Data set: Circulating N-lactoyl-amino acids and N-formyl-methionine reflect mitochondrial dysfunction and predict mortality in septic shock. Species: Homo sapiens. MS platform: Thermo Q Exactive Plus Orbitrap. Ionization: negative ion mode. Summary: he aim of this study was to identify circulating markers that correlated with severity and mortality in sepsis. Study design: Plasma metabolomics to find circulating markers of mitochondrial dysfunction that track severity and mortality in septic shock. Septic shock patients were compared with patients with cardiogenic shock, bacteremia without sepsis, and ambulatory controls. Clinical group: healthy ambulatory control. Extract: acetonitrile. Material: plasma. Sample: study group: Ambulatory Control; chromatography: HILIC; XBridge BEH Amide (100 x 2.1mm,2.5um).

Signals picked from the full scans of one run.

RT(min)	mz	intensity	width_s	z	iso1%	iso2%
3.74	99.045	4.9e4	7	-	-	-
3.74	132.030	4.6e4	11	-	-	-
3.74	269.176	4.4e4	9	-	-	-
3.74	138.031	4.0e4	22	-	-	-
3.74	295.228	3.8e4	16	-	-	-
3.76	126.905	6.7e5	27	-	-	-
3.76	115.040	4.4e5	17	-	-	-
3.76	180.034	2.5e5	5	-	-	-
3.76	158.046	2.2e5	7	-	-	-
3.76	295.808	2.1e5	154	-	-	-
3.76	328.998	1.6e5	9	-	-	-
3.76	169.834	1.4e5	19	-	-	-
3.76	243.160	1.4e5	6	-	-	-
3.76	167.837	1.3e5	19	-	-	-
3.76	143.071	1.2e5	52	-	-	-
3.76	269.212	1.1e5	25	-	-	-
3.76	171.066	8.8e4	18	-	-	-
3.76	278.938	6.8e4	26	-	-	-
3.76	328.002	6.6e4	10	-	-	-
3.76	113.061	6.5e4	30	-	-	-
3.76	227.202	6.3e4	48	-	-	-
3.76	185.118	4.7e4	16	-	-	-
3.78	100.004	6.9e5	6	-	-	-
3.78	139.007	6.3e5	6	-	-	-
3.78	230.023	3.1e5	11	-	-	-
3.78	233.084	3.0e5	7	1	20	-
3.78	230.997	2.7e5	5	-	-	-
3.78	128.047	2.2e5	7	-	-	-
3.78	236.103	2.0e5	7	-	-	-
3.78	305.055	1.6e5	7	-	-	-
3.78	112.040	1.4e5	22	-	-	-
3.78	232.088	9.7e4	6	-	-	-
3.78	395.128	8.3e4	10	-	-	-
3.78	171.832	8.3e4	10	-	-	-
3.78	91.051	7.2e4	28	-	-	-
3.78	182.950	7.2e4	6	-	-	-
3.78	359.152	5.8e4	6	-	-	-
3.78	311.912	5.7e4	6	-	-	-
3.78	356.916	5.0e4	34	-	-	-
3.78	267.035	4.7e4	20	-	-	-
3.78	136.040	4.6e4	43	-	-	-
3.78	97.030	4.0e4	17	-	-	-
3.80	162.842	7.7e5	11	-	-	-
3.80	161.842	4.9e5	10	-	-	-
3.80	305.034	3.8e5	5	-	-	-
3.80	163.840	3.8e5	11	-	-	-
3.80	196.811	3.0e5	5	-	-	-
3.80	259.816	2.6e5	5	-	-	-
3.80	232.976	2.5e5	6	-	-	-
3.80	166.836	2.2e5	11	-	-	-
3.80	312.909	1.9e5	10	-	-	-
3.80	159.845	1.9e5	9	-	-	-
3.80	500.279	1.3e5	7	-	-	-
3.80	168.832	1.3e5	12	-	-	-
3.80	325.166	1.2e5	6	-	-	-
3.80	165.837	1.1e5	15	-	-	-
3.80	143.131	9.6e4	7	-	-	-
3.80	631.241	7.8e4	6	-	-	-
3.80	289.189	7.5e4	5	-	-	-
3.80	118.041	7.4e4	18	-	-	-
3.80	187.121	6.9e4	5	-	-	-
3.80	259.013	6.3e4	6	-	-	-
3.80	118.970	6.1e4	30	-	-	-
3.80	335.019	5.8e4	6	-	-	-
3.80	137.987	5.1e4	6	-	-	-
3.80	136.052	4.9e4	24	-	-	-
3.80	102.038	4.9e4	45	-	-	-
3.80	307.051	4.1e4	6	-	-	-
3.82	224.028	6.5e5	9	-	-	-
3.82	164.839	6.0e5	16	-	-	-
3.82	242.044	1.7e5	9	-	-	-
3.82	333.022	1.6e5	9	-	-	-
3.82	163.007	1.4e5	9	-	-	-
3.82	303.002	1.2e5	9	-	-	-
3.82	226.023	1.0e5	7	-	-	-
3.82	197.046	9.1e4	7	-	-	-
3.82	355.068	8.8e4	6	-	-	-
3.82	327.163	8.5e4	6	-	-	-
3.82	206.017	8.5e4	11	-	-	-
3.82	130.087	8.0e4	11	-	-	-
3.82	219.078	5.8e4	5	-	-	-
3.82	159.024	5.7e4	8	-	-	-
3.82	177.040	5.3e4	15	-	-	-
3.82	96.960	3.9e4	16	-	-	-
3.84	208.935	6.8e5	9	-	-	-
3.84	253.093	4.9e5	7	1	13	-
3.84	100.023	2.8e5	6	-	-	-
3.84	210.932	2.5e5	9	-	-	-
3.84	181.072	2.2e5	9	-	-	-
3.84	132.900	2.0e5	15	-	-	-
3.84	539.250	1.9e5	6	-	-	-
3.84	144.103	1.5e5	7	-	-	-
3.84	262.039	1.5e5	7	-	-	-
3.84	144.013	1.2e5	5	-	-	-
3.84	251.095	1.2e5	6	-	-	-
3.84	193.072	9.6e4	7	-	-	-
3.84	157.028	9.4e4	11	-	-	-
3.84	217.108	8.2e4	9	-	-	-
3.84	295.094	6.7e4	5	-	-	-
3.84	248.064	6.7e4	18	-	-	-
3.84	123.020	5.4e4	36	-	-	-
3.84	236.928	4.7e4	9	-	-	-
3.86	116.929	6.3e5	20	-	-	-
3.86	336.073	5.4e5	5	-	-	-
3.86	511.291	4.6e5	6	1	30	-
3.86	135.895	4.4e5	15	-	-	-
3.86	160.936	4.3e5	6	-	-	-
3.86	220.971	3.4e5	14	-	-	-
3.86	253.145	3.3e5	16	1	17	-
3.86	213.017	3.2e5	10	-	-	-
3.86	121.051	1.9e5	8	-	-	-
3.86	193.035	1.8e5	5	-	-	-
3.86	137.892	1.8e5	14	-	-	-
3.86	258.992	1.8e5	5	-	-	-
3.86	219.037	1.6e5	10	-	-	-
3.86	142.087	1.5e5	9	-	-	-
3.86	147.047	1.3e5	9	-	-	-
3.86	238.913	1.3e5	6	-	-	-
3.86	177.023	1.2e5	11	-	-	-
3.86	166.984	9.1e4	17	-	-	-
3.86	159.939	8.7e4	9	-	-	-
3.86	291.084	8.6e4	11	-	-	-
3.86	209.934	8.1e4	7	-	-	-
3.86	235.069	7.2e4	7	-	-	-
3.86	117.929	7.2e4	18	-	-	-
3.86	312.182	7.2e4	5	-	-	-
3.86	221.035	6.0e4	5	-	-	-
3.86	173.968	5.5e4	20	-	-	-
3.86	154.062	4.6e4	27	-	-	-
3.86	300.067	4.4e4	11	-	-	-
3.86	134.036	3.8e4	35	-	-	-
3.86	222.884	3.4e4	13	-	-	-
3.88	194.906	7.2e5	8	-	-	-
3.88	269.067	5.7e5	5	-	-	-
3.88	252.942	4.8e5	15	-	-	-
3.88	267.074	3.4e5	8	-	-	-
3.88	308.078	2.3e5	6	-	-	-
3.88	254.939	1.7e5	15	-	-	-
3.88	303.050	1.6e5	8	-	-	-
3.88	300.182	1.4e5	5	-	-	-
3.88	195.906	1.3e5	8	-	-	-
3.88	162.023	1.2e5	8	-	-	-
3.88	222.968	1.0e5	20	-	-	-
3.88	253.942	1.0e5	42	-	-	-
3.88	191.083	9.5e4	5	-	-	-
3.88	175.025	9.4e4	12	-	-	-
3.88	332.077	8.9e4	6	-	-	-
3.88	225.113	8.7e4	8	-	-	-
3.88	171.114	8.2e4	8	-	-	-
3.88	479.229	7.3e4	10	-	-	-
3.88	277.978	6.0e4	11	-	-	-
3.88	217.062	5.8e4	16	-	-	-
3.88	442.142	5.4e4	15	-	-	-
3.88	332.026	5.1e4	5	-	-	-
3.88	401.182	5.0e4	8	-	-	-
3.88	105.038	4.7e4	37	-	-	-
3.88	222.991	4.1e4	9	-	-	-
3.88	342.078	3.5e4	10	-	-	-
3.90	96.970	7.4e5	20	-	-	-
3.90	196.038	6.7e5	6	-	-	-
3.90	525.271	6.4e5	6	1	28	-
3.90	150.887	5.8e5	14	-	-	-
3.90	330.029	5.1e5	6	-	-	-
3.90	201.027	4.1e5	15	1	24	-
3.90	276.978	3.7e5	14	-	-	-
3.90	343.995	3.6e5	10	1	12	-
3.90	115.015	3.0e5	19	-	-	-
3.90	158.021	3.0e5	15	-	-	-
3.90	186.077	2.5e5	9	-	-	-
3.90	198.035	2.1e5	5	-	-	-
3.90	383.099	1.6e5	5	-	-	-
3.90	200.986	1.3e5	14	-	-	-
3.90	278.975	1.3e5	15	-	-	-
3.90	191.067	1.2e5	11	-	-	-
3.90	275.982	1.0e5	9	-	-	-
3.90	329.923	9.4e4	10	-	-	-
3.90	173.057	9.0e4	13	-	-	-
3.90	399.166	8.8e4	6	-	-	-
3.90	214.997	8.2e4	21	-	-	-
3.90	293.997	8.2e4	8	-	-	-
3.90	128.999	8.0e4	8	-	-	-
3.90	261.001	7.6e4	6	-	-	-
3.90	130.996	5.3e4	5	-	-	-
3.90	231.027	5.0e4	14	-	-	-
3.90	199.007	4.9e4	14	-	-	-
3.90	275.036	4.7e4	18	-	-	-
3.90	114.031	4.4e4	10	-	-	-
3.90	265.038	4.2e4	8	-	-	-
3.90	135.971	4.1e4	14	-	-	-
3.90	122.976	4.0e4	14	-	-	-
3.90	236.953	3.6e4	8	-	-	-
3.92	241.145	4.8e5	5	-	-	-
3.92	210.842	4.3e5	11	-	-	-
3.92	251.129	4.2e5	8	1	17	-
3.92	266.804	4.1e5	11	-	-	-
3.92	330.919	3.9e5	10	1	21	36
3.92	294.994	3.3e5	9	-	-	-
3.92	208.845	2.9e5	13	-	-	-
3.92	98.967	2.8e5	19	-	-	-
3.92	286.772	1.7e5	13	-	-	-
3.92	272.795	1.5e5	11	-	-	-
3.92	235.073	1.4e5	5	-	-	-
3.92	282.778	1.4e5	10	-	-	-
3.92	269.051	1.3e5	10	-	-	-
3.92	226.060	1.2e5	6	-	-	-
3.92	261.088	9.6e4	5	-	-	-
3.92	227.129	9.4e4	9	-	-	-
3.92	342.734	8.7e4	10	-	-	-
3.92	344.731	8.2e4	9	-	-	-
3.92	476.183	6.9e4	19	-	-	-
3.92	166.861	6.0e4	14	-	-	-
3.92	402.689	5.8e4	6	-	-	-
3.92	337.041	5.6e4	9	-	-	-
3.92	160.044	5.5e4	5	-	-	-
3.92	460.648	5.3e4	6	-	-	-
3.92	502.633	5.1e4	8	-	-	-
3.92	228.814	5.0e4	9	-	-	-
3.92	77.007	4.5e4	9	-	-	-
3.92	518.607	4.2e4	6	-	-	-
3.92	181.051	3.9e4	8	-	-	-
3.92	458.651	3.9e4	6	-	-	-
3.92	217.012	3.8e4	8	-	-	-
3.92	346.728	3.7e4	6	-	-	-
3.92	300.749	3.3e4	5	-	-	-
3.94	268.801	6.7e5	11	-	-	-
3.94	211.047	6.1e5	8	-	-	-
3.94	152.884	5.8e5	15	-	-	-
3.94	270.798	4.7e5	11	-	-	-
3.94	85.030	3.9e5	10	-	-	-
3.94	325.081	2.8e5	9	-	-	-
3.94	284.775	2.1e5	13	-	-	-
3.94	229.145	1.9e5	6	-	-	-
3.94	212.840	1.9e5	13	-	-	-
3.94	154.881	1.8e5	15	-	-	-
3.94	326.760	1.8e5	10	-	-	-
3.94	328.757	1.5e5	9	-	-	-
3.94	148.991	1.4e5	21	-	-	-
3.94	184.062	1.2e5	6	-	-	-
3.94	566.334	1.1e5	5	-	-	-
3.94	324.763	9.3e4	9	-	-	-
3.94	226.816	8.8e4	13	-	-	-
3.94	386.716	8.5e4	10	-	-	-
3.94	174.840	8.3e4	5	-	-	-
3.94	384.718	7.9e4	8	-	-	-
3.94	400.692	7.9e4	6	-	-	-
3.94	168.858	7.6e4	14	-	-	-
3.94	172.842	7.2e4	5	-	-	-
3.94	236.056	6.7e4	5	-	-	-
3.94	169.062	6.2e4	5	-	-	-
3.94	330.754	6.2e4	9	-	-	-
3.94	442.677	6.0e4	6	-	-	-
3.94	224.819	6.0e4	14	-	-	-
3.94	214.837	5.6e4	9	-	-	-
3.94	444.674	5.4e4	9	-	-	-
3.94	132.954	5.3e4	6	-	-	-
3.94	197.013	4.7e4	8	-	-	-
3.94	173.046	4.6e4	8	-	-	-
3.94	244.083	4.4e4	5	-	-	-
3.94	446.671	4.2e4	5	-	-	-
3.94	213.880	4.0e4	6	-	-	-
3.94	441.213	3.9e4	5	-	-	-
3.94	462.646	3.8e4	5	-	-	-
3.94	170.833	3.7e4	9	-	-	-
3.94	156.912	3.1e4	6	-	-	-
3.97	201.054	6.8e5	8	-	-	-
3.97	99.045	5.3e5	5	-	-	-
3.97	160.062	4.4e5	5	-	-	-
3.97	203.051	2.4e5	8	-	-	-
3.97	91.030	1.9e5	17	-	-	-
3.97	173.004	1.6e5	8	-	-	-
3.97	121.944	1.2e5	25	-	-	-
3.97	175.001	6.4e4	5	-	-	-
3.97	288.769	6.2e4	10	-	-	-
3.97	259.816	5.8e4	6	-	-	-
3.97	273.092	5.7e4	9	-	-	-
3.97	134.047	4.6e4	17	-	-	-
3.97	143.021	3.8e4	11	-	-	-
3.97	246.098	3.2e4	6	-	-	-
3.99	131.071	1.6e5	9	-	-	-
3.99	130.957	1.2e5	10	-	-	-
3.99	187.061	6.7e4	6	-	-	-
3.99	329.153	6.0e4	9	-	-	-
3.99	146.966	4.8e4	6	-	-	-
4.01	215.068	3.3e5	11	-	-	-
4.01	443.156	2.7e5	7	-	-	-
4.01	261.008	2.5e5	8	-	-	-
4.01	230.997	2.4e5	6	-	-	-
4.01	209.013	1.3e5	5	-	-	-
4.01	298.166	1.1e5	9	-	-	-
4.01	276.109	8.1e4	9	-	-	-
4.01	397.127	7.7e4	5	-	-	-
4.01	127.001	6.7e4	15	-	-	-
4.01	185.022	6.3e4	7	-	-	-
4.01	171.078	6.1e4	9	-	-	-
4.03	193.816	5.6e5	6	-	-	-
4.03	158.847	5.1e5	6	-	-	-
4.03	232.976	3.7e5	12	-	-	-
4.03	153.869	2.7e5	10	-	-	-
4.03	155.866	2.1e5	10	-	-	-
4.03	140.913	1.9e5	25	-	-	-
4.03	177.845	1.4e5	13	-	-	-
4.03	254.034	1.2e5	6	-	-	-
4.03	398.105	5.2e4	15	-	-	-
4.03	179.038	5.2e4	19	-	-	-
4.03	157.863	4.2e4	6	-	-	-
4.03	99.926	3.6e4	7	-	-	-
4.05	539.250	6.7e5	5	1	26	-
4.05	133.051	5.7e5	6	-	-	-
4.05	188.056	5.4e5	6	-	-	-
4.05	116.050	5.0e5	7	-	-	-
4.05	147.030	3.7e5	16	-	-	-
4.05	200.805	1.9e5	5	-	-	-
4.05	182.032	1.9e5	18	-	-	-
4.05	204.080	1.6e5	7	-	-	-
4.05	371.105	1.2e5	19	-	-	-
4.05	203.799	1.0e5	14	-	-	-
4.05	285.086	1.0e5	5	-	-	-
4.05	436.914	8.7e4	8	-	-	-
4.05	259.013	8.2e4	11	-	-	-
4.05	100.946	7.7e4	9	-	-	-
4.07	319.000	5.2e5	8	1	18	78
4.07	291.996	3.7e5	12	-	-	-
4.07	487.113	3.6e5	6	-	-	-
4.07	397.088	3.2e5	5	-	-	-
4.07	216.981	3.1e5	7	-	-	-
4.07	303.012	2.9e5	7	-	-	-
4.07	400.098	2.7e5	5	-	-	-
4.07	378.956	2.3e5	7	-	-	-
4.07	376.959	2.3e5	9	-	-	-
4.07	541.266	1.9e5	5	-	-	-
4.07	334.974	1.5e5	8	-	-	-
4.07	363.074	1.3e5	8	-	-	-
4.07	142.910	1.2e5	25	-	-	-
4.07	235.045	1.2e5	7	-	-	-
4.07	394.930	1.2e5	7	-	-	-
4.09	277.015	6.3e5	6	-	-	-
4.09	87.045	5.8e5	11	-	-	-
4.09	131.035	5.0e5	8	-	-	-
4.09	274.003	4.9e5	6	-	-	-
4.09	273.986	2.9e5	6	-	-	-
4.09	288.986	2.9e5	7	-	-	-
4.09	270.975	2.5e5	6	-	-	-
4.09	367.151	1.7e5	6	-	-	-
4.09	342.066	1.4e5	8	-	-	-
4.09	276.077	1.3e5	8	-	-	-
4.09	334.119	1.0e5	7	-	-	-
4.09	288.060	1.0e5	5	-	-	-
4.09	434.917	9.6e4	7	-	-	-
4.09	250.073	9.1e4	11	-	-	-
4.09	223.028	8.5e4	7	-	-	-
4.09	272.990	7.5e4	8	-	-	-
4.09	361.223	7.3e4	6	-	-	-
4.11	227.032	7.3e5	7	-	-	-
4.11	185.076	6.3e5	6	-	-	-
4.11	71.014	6.1e5	7	-	-	-
4.11	118.031	6.1e5	8	-	-	-
4.11	74.024	5.7e5	7	-	-	-
4.11	280.084	4.7e5	8	1	18	-
4.11	277.074	4.7e5	8	-	-	-
4.11	196.048	3.9e5	7	-	-	-
4.11	424.151	3.8e5	6	-	-	-
4.11	279.012	2.7e5	6	-	-	-
4.11	195.066	2.4e5	7	-	-	-
4.11	351.110	2.0e5	7	-	-	-
4.11	114.024	1.8e5	8	-	-	-
4.11	146.983	1.8e5	11	-	-	-
4.11	149.993	1.8e5	11	-	-	-
4.11	279.088	1.4e5	7	-	-	-
4.11	125.001	1.2e5	7	-	-	-
4.11	247.063	1.1e5	13	-	-	-
4.11	160.040	1.1e5	15	-	-	-
4.11	158.061	9.0e4	18	-	-	-
4.11	284.095	9.0e4	7	-	-	-
4.13	221.012	7.2e5	7	-	-	-
4.13	335.116	5.9e5	7	-	-	-
4.13	115.020	5.9e5	9	-	-	-
4.13	179.056	5.5e5	7	-	-	-
4.13	207.058	5.3e5	7	-	-	-
4.13	176.002	3.5e5	5	-	-	-
4.13	359.081	3.5e5	8	-	-	-
4.13	427.161	3.5e5	6	-	-	-
4.13	356.070	3.1e5	8	-	-	-
4.13	262.986	2.8e5	7	-	-	-
4.13	328.140	2.3e5	7	-	-	-
4.13	117.034	1.5e5	9	-	-	-
4.13	222.030	1.3e5	8	-	-	-
4.13	399.114	1.2e5	8	-	-	-
4.13	146.061	1.1e5	8	-	-	-
4.13	246.978	1.0e5	9	-	-	-
4.13	402.123	1.0e5	8	-	-	-
4.13	148.980	8.9e4	8	-	-	-
4.13	378.242	8.3e4	19	-	-	-
4.13	291.000	7.3e4	12	-	-	-
4.15	207.078	5.8e5	7	-	-	-
4.15	171.027	5.8e5	9	-	-	-
4.15	174.037	5.2e5	11	-	-	-
4.15	203.072	2.7e5	15	-	-	-
4.15	209.067	2.2e5	7	-	-	-
4.15	144.046	1.8e5	16	-	-	-
4.15	627.375	1.6e5	5	-	-	-
